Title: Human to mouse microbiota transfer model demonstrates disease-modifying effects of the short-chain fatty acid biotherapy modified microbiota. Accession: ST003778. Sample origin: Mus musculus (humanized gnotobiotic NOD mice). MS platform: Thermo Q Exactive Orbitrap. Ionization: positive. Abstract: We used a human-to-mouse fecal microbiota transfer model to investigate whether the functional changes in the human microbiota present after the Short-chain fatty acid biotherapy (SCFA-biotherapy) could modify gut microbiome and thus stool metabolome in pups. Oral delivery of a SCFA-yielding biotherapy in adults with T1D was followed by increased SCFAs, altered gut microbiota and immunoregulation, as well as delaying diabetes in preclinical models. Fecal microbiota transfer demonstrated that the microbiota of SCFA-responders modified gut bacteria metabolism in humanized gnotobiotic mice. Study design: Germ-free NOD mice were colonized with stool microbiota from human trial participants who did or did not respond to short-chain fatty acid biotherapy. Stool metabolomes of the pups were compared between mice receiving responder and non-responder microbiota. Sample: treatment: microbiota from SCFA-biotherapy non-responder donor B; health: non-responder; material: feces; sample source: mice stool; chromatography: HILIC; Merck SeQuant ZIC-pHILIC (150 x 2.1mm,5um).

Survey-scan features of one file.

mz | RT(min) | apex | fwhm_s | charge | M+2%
468.1722 | 9.45 | 1.0e6 | 18 | - | -
162.0766 | 9.47 | 2.5e6 | 40 | - | -
174.0225 | 9.47 | 2.4e6 | 18 | - | -
175.1082 | 9.47 | 1.9e6 | 30 | - | -
209.1182 | 9.47 | 1.4e6 | 35 | - | -
215.0672 | 9.47 | 1.3e6 | 21 | - | -
880.4441 | 9.47 | 1.1e6 | 25 | - | -
216.1349 | 9.48 | 3.4e6 | 19 | - | -
245.1501 | 9.50 | 3.4e6 | 17 | - | -
374.2372 | 9.50 | 1.4e6 | 42 | - | -
127.0392 | 9.51 | 2.7e6 | 23 | - | -
314.1220 | 9.51 | 2.7e6 | 36 | - | -
387.1763 | 9.51 | 2.3e6 | 55 | - | -
264.1452 | 9.51 | 2.0e6 | 41 | - | -
186.1131 | 9.51 | 1.9e6 | 15 | - | -
310.1506 | 9.51 | 1.5e6 | 41 | - | -
277.1399 | 9.51 | 1.1e6 | 13 | - | -
184.0975 | 9.51 | 1.0e6 | 18 | - | -
205.1189 | 9.53 | 4.5e6 | 30 | - | -
196.0838 | 9.53 | 2.7e6 | 13 | - | -
112.0395 | 9.53 | 2.6e6 | 14 | - | -
309.1450 | 9.53 | 2.2e6 | 25 | - | -
396.1918 | 9.53 | 1.2e6 | 21 | - | -
155.0931 | 9.53 | 1.2e6 | 14 | - | -
333.2028 | 9.53 | 1.2e6 | 25 | - | -
172.0609 | 9.53 | 1.1e6 | 31 | - | -
224.1036 | 9.54 | 2.3e6 | 18 | - | -
320.1976 | 9.54 | 1.0e6 | 16 | - | -
233.0664 | 9.56 | 1.9e6 | 15 | - | -
355.1865 | 9.56 | 1.2e6 | 76 | - | -
164.0381 | 9.56 | 1.1e6 | 30 | - | -
259.1125 | 9.57 | 3.7e6 | 21 | - | -
201.0876 | 9.57 | 2.2e6 | 20 | - | -
250.1295 | 9.57 | 2.0e6 | 51 | - | -
230.6052 | 9.57 | 1.3e6 | 8 | - | -
213.1239 | 9.59 | 4.4e6 | 17 | - | -
244.0817 | 9.60 | 1.4e6 | 46 | - | -
390.1876 | 9.60 | 1.3e6 | 25 | - | -
243.0977 | 9.60 | 1.3e6 | 19 | - | -
535.7969 | 9.60 | 1.0e6 | 14 | - | -
250.0937 | 9.60 | 1.0e6 | 29 | - | -
333.1433 | 9.60 | 9.8e5 | 62 | - | -
241.0823 | 9.62 | 1.2e6 | 29 | - | -
436.1839 | 9.62 | 1.2e6 | 24 | - | -
251.1397 | 9.63 | 1.1e6 | 29 | - | -
481.3031 | 9.65 | 1.7e6 | 13 | - | -
286.0925 | 9.65 | 1.4e6 | 40 | - | -
100.0395 | 9.65 | 1.2e6 | 15 | - | -
217.0714 | 9.65 | 1.2e6 | 27 | - | -
258.1336 | 9.66 | 5.2e6 | 19 | - | -
319.1502 | 9.66 | 3.3e6 | 35 | - | -
167.0378 | 9.66 | 2.5e6 | 36 | - | -
266.1140 | 9.66 | 1.7e6 | 19 | - | -
247.0818 | 9.66 | 1.4e6 | 26 | - | -
178.1080 | 9.66 | 1.3e6 | 24 | - | -
231.1142 | 9.66 | 1.3e6 | 23 | - | -
359.2660 | 9.66 | 1.2e6 | 29 | - | -
166.0504 | 9.66 | 1.1e6 | 44 | - | -
132.0659 | 9.66 | 1.0e6 | 17 | - | -
337.1610 | 9.68 | 2.3e6 | 23 | - | -
379.2960 | 9.69 | 2.1e6 | 84 | - | -
277.1265 | 9.69 | 1.2e6 | 15 | - | -
416.1555 | 9.69 | 1.1e6 | 32 | - | -
270.1333 | 9.71 | 3.3e6 | 65 | - | -
238.0828 | 9.71 | 3.0e6 | 20 | - | -
212.1041 | 9.71 | 2.9e6 | 15 | - | -
330.2143 | 9.71 | 2.5e6 | 15 | - | -
210.1132 | 9.71 | 1.9e6 | 23 | - | -
387.2720 | 9.71 | 1.8e6 | 33 | - | -
299.1606 | 9.71 | 1.6e6 | 22 | - | -
231.1344 | 9.71 | 1.3e6 | 32 | - | -
259.0802 | 9.71 | 1.3e6 | 42 | - | -
325.1762 | 9.71 | 1.0e6 | 22 | - | -
239.1144 | 9.72 | 5.1e6 | 15 | - | -
248.1497 | 9.72 | 4.0e6 | 45 | - | -
247.1081 | 9.72 | 3.5e6 | 17 | - | -
344.1828 | 9.72 | 1.3e6 | 17 | - | -
385.1724 | 9.72 | 1.2e6 | 42 | - | -
205.0712 | 9.72 | 1.1e6 | 30 | - | -
238.0713 | 9.74 | 1.3e6 | 21 | - | -
134.0815 | 9.74 | 1.3e6 | 17 | - | -
191.1114 | 9.76 | 1.9e6 | 31 | - | -
338.1462 | 9.76 | 1.7e6 | 29 | - | -
265.1916 | 9.76 | 1.1e6 | 40 | - | -
138.0553 | 9.79 | 3.6e6 | 16 | - | -
311.1236 | 9.79 | 1.5e6 | 47 | - | -
212.1399 | 9.79 | 1.2e6 | 15 | - | -
377.1350 | 9.79 | 1.2e6 | 24 | - | -
267.0974 | 9.82 | 1.3e6 | 19 | - | -
535.2738 | 9.82 | 1.2e6 | 19 | - | -
309.1071 | 9.82 | 1.1e6 | 25 | - | -
164.0746 | 9.83 | 3.8e6 | 15 | - | -
113.0347 | 9.83 | 2.0e6 | 16 | - | -
320.1344 | 9.83 | 1.5e6 | 28 | - | -
263.1027 | 9.83 | 1.2e6 | 37 | - | -
293.1236 | 9.83 | 1.0e6 | 12 | - | -
260.0670 | 9.85 | 4.2e6 | 18 | 1 | -
154.0979 | 9.85 | 3.4e6 | 15 | - | -
222.0790 | 9.85 | 2.5e6 | 26 | - | -
171.1133 | 9.85 | 2.5e6 | 166 | - | -
